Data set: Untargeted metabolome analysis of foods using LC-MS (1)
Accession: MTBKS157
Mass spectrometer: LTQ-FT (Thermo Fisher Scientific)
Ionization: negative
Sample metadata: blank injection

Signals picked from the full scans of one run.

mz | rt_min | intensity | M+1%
517.223 | 94.07 | 5.9e2 | -
958.407 | 94.07 | 5.7e2 | -
558.583 | 94.07 | 5.3e2 | -
596.111 | 94.07 | 5.3e2 | -
249.150 | 94.07 | 5.3e2 | -
538.096 | 94.07 | 5.2e2 | -
481.244 | 94.07 | 5.2e2 | -
818.435 | 94.11 | 7.5e2 | -
840.412 | 94.11 | 6.2e2 | -
836.443 | 94.11 | 5.8e2 | -
311.223 | 94.17 | 1.1e3 | -
253.218 | 94.17 | 5.8e2 | -
424.939 | 94.22 | 1.3e3 | -
920.685 | 94.22 | 8.6e2 | -
394.600 | 94.28 | 1.7e3 | -
844.460 | 94.28 | 1.6e3 | -
424.954 | 94.28 | 1.5e3 | -
460.365 | 94.28 | 1.3e3 | -
794.441 | 94.28 | 1.2e3 | -
920.715 | 94.28 | 1.1e3 | -
502.215 | 94.28 | 1.1e3 | -
747.870 | 94.28 | 7.6e2 | -
634.143 | 94.28 | 7.2e2 | -
517.472 | 94.28 | 6.6e2 | -
804.434 | 94.28 | 6.5e2 | -
518.217 | 94.28 | 6.3e2 | -
788.476 | 94.28 | 6.2e2 | -
563.544 | 94.28 | 6.1e2 | -
368.293 | 94.28 | 6.1e2 | -
868.433 | 94.28 | 6.0e2 | -
789.144 | 94.32 | 1.9e3 | -
550.141 | 94.32 | 1.8e3 | -
830.418 | 94.32 | 1.6e3 | 39
789.161 | 94.32 | 1.6e3 | -
552.408 | 94.32 | 1.4e3 | -
798.429 | 94.32 | 1.4e3 | -
1089.801 | 94.32 | 1.3e3 | 46
816.439 | 94.32 | 1.2e3 | 58
1343.897 | 94.32 | 1.2e3 | -
1348.939 | 94.32 | 1.2e3 | -
602.171 | 94.32 | 1.1e3 | -
790.492 | 94.32 | 1.1e3 | 78
1354.019 | 94.32 | 1.1e3 | -
514.164 | 94.32 | 1.1e3 | -
804.471 | 94.32 | 1.0e3 | -
780.462 | 94.32 | 9.6e2 | -
424.931 | 94.32 | 9.3e2 | -
394.576 | 94.32 | 8.1e2 | -
460.351 | 94.32 | 8.0e2 | -
826.431 | 94.32 | 7.9e2 | -
788.442 | 94.32 | 7.8e2 | -
460.342 | 94.32 | 7.8e2 | -
822.445 | 94.32 | 7.7e2 | -
424.926 | 94.32 | 7.4e2 | -
521.220 | 94.32 | 5.8e2 | -
812.453 | 94.32 | 5.8e2 | -
422.799 | 94.32 | 5.6e2 | -
808.421 | 94.32 | 5.6e2 | -
614.046 | 94.32 | 5.3e2 | -
613.794 | 94.37 | 1.8e3 | -
613.780 | 94.37 | 1.3e3 | -
394.581 | 94.37 | 9.0e2 | -
211.207 | 94.37 | 6.3e2 | -
963.543 | 94.37 | 5.4e2 | -
545.970 | 94.43 | 6.9e2 | -
344.270 | 94.48 | 5.7e2 | -
354.219 | 94.54 | 6.4e2 | -
313.239 | 94.59 | 1.7e3 | -
225.222 | 94.65 | 5.6e2 | -
326.188 | 94.76 | 9.9e2 | -
255.197 | 94.76 | 9.2e2 | -
225.223 | 94.76 | 6.1e2 | -
314.242 | 94.82 | 5.3e2 | -
251.238 | 94.88 | 1.4e3 | 20
690.499 | 94.88 | 1.3e3 | -
211.207 | 94.88 | 7.5e2 | -
424.924 | 94.88 | 6.6e2 | -
502.182 | 94.88 | 5.2e2 | -
344.271 | 94.93 | 6.0e2 | -
789.173 | 94.99 | 1.5e3 | -
552.423 | 94.99 | 1.4e3 | -
1381.029 | 94.99 | 1.3e3 | -
460.353 | 94.99 | 8.6e2 | -
920.699 | 94.99 | 8.5e2 | -
357.211 | 94.99 | 6.1e2 | -
250.145 | 95.04 | 5.7e2 | -
394.598 | 95.10 | 1.0e3 | -
424.948 | 95.10 | 9.2e2 | -
439.219 | 95.15 | 1.5e3 | 20
920.715 | 95.15 | 6.2e2 | -
421.263 | 95.15 | 6.1e2 | -
552.447 | 95.21 | 1.3e3 | -
394.611 | 95.21 | 1.1e3 | -
502.225 | 95.21 | 6.0e2 | -
469.229 | 95.21 | 5.7e2 | -
613.832 | 95.27 | 1.7e3 | -
789.208 | 95.27 | 1.3e3 | -
920.738 | 95.27 | 8.2e2 | -
1104.876 | 95.27 | 6.9e2 | -
340.240 | 95.32 | 1.1e3 | -
